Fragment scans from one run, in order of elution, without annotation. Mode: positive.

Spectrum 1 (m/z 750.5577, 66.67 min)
ProductMz  intensity
=====================
364.3967   96
390.3391   234
483.5909   69
493.4454   93
533.6339   59
608.7357   56
624.7122   96
626.8234   58
652.7581   108
663.7118   280
664.7867   83
676.7668   79
687.8823   85
689.7395   67
690.6874   221
692.1403   65
692.8143   101
693.7196   88
694.7693   60
705.8549   92
707.6193   67
714.2330   74
715.0590   54
715.7366   156
731.9827   396
732.8719   999
733.8630   409
741.9001   77

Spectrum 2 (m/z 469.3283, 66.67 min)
ProductMz  intensity
=====================
171.0054   7
329.1725   71
469.3286   999

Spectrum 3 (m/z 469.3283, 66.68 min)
ProductMz  intensity
=====================
329.2372   580
409.2973   381
433.4248   153
451.5465   999
452.4433   317

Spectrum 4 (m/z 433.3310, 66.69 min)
ProductMz  intensity
=====================
98.9842    999
109.1010   20
149.0233   204
154.1194   21
208.9525   114
210.9498   169

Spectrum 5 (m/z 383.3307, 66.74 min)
ProductMz  intensity
=====================
137.1662   35
157.1395   43
161.0974   38
163.1349   116
175.1056   48
177.2146   56
183.2002   46
189.1861   35
211.1704   37
213.1034   36
239.2307   64
247.2577   226
251.3177   39
253.2729   49
267.2781   35
271.3024   34
295.0981   60
309.2642   35
323.2443   294
324.2171   72
325.1989   73
327.0984   767
328.1945   99
337.1841   98
339.2432   34
347.2318   58
365.2972   999
366.3102   215

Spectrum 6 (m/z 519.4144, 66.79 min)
ProductMz  intensity
=====================
211.2064   43
213.1885   37
227.2267   34
239.2404   39
253.3208   60
267.3062   37
311.2984   36
313.3858   39
323.2972   48
363.2281   39
365.4328   57
379.4196   34
383.3513   36
389.2323   53
407.4887   51
409.4612   47
431.4868   39
445.4893   64
457.4743   57
458.7812   45
461.4833   100
473.5751   73
476.9596   34
501.5398   999
502.4279   227
503.4292   41
510.2661   42
511.0156   78

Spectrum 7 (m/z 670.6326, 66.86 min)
ProductMz  intensity
=====================
283.2709   32
311.3197   24
312.3465   31
397.3445   57
411.4249   26
425.4109   25
497.3211   25
523.5867   31
524.7319   40
525.7206   144
555.3022   31
565.6805   30
573.6497   84
583.6387   133
586.4826   31
593.6810   26
609.7748   26
610.7699   70
611.7352   40
612.5732   108
613.3754   24
625.7114   36
626.7651   28
628.7648   27
634.7387   65
635.6904   154
652.6719   585
653.6609   999

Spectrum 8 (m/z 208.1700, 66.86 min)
ProductMz  intensity
=====================
148.1123   5
166.0860   6
166.1226   11
166.1591   5
190.1577   6
208.1692   999

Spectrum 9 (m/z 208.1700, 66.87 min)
ProductMz  intensity
=====================
111.1171   23
122.9550   114
125.0866   30
137.0950   40
148.1590   210
149.0866   206
150.1264   59
151.0332   71
162.1834   66
165.0081   68
166.1711   756
167.1405   232
180.2299   270
181.0540   54
189.2027   93
190.2261   624
191.1408   999
192.1240   275

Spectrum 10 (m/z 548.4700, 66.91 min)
ProductMz  intensity
=====================
95.0854    767
97.1012    881
109.1011   999
123.1173   492
129.9672   260
189.1827   275
217.0847   279
259.0652   331
271.9798   271
477.2591   297
498.5100   880
527.9183   267
529.4602   301
530.4851   549

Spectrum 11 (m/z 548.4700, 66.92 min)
ProductMz  intensity
=====================
295.1693   37
296.1195   32
297.2858   37
305.1963   66
306.2435   60
345.2561   35
385.3306   33
417.7832   43
447.1153   35
448.3152   33
464.3956   36
472.4305   44
475.4666   82
488.5222   75
489.4247   81
490.4350   87
493.5735   34
497.6641   50
499.6833   120
502.8156   58
512.0493   45
512.6544   169
513.4666   82
529.5788   46
530.5941   999
531.4854   642
532.2611   44
539.3581   44

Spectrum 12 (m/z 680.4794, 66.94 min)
ProductMz  intensity
=====================
309.3201   38
381.3590   24
383.4526   23
533.3055   31
568.5693   29
592.8463   51
593.6774   266
595.5478   51
603.7206   26
606.6828   34
608.5847   34
614.6556   27
618.7916   25
620.7152   151
621.6747   80
622.6967   99
623.4814   26
624.5415   238
631.0038   23
634.7597   23
638.9204   25
644.7524   38
645.6491   91
661.7163   71
662.6739   999
663.6540   968
664.2936   78
672.1857   26

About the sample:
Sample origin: Mus musculus; MERS coronavirus
Acquired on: LTQ Orbitrap Velos
Run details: time: day 7; treatment: icMERS-CoV MA1 infection, 5x10^4 pfu; method: lipidomics LC-MS/MS positive mode, LTQ Orbitrap Velos, HSS T3; dose: 5x10^4 pfu; strain: C57BL/6J-hDPP4; material: lung
Data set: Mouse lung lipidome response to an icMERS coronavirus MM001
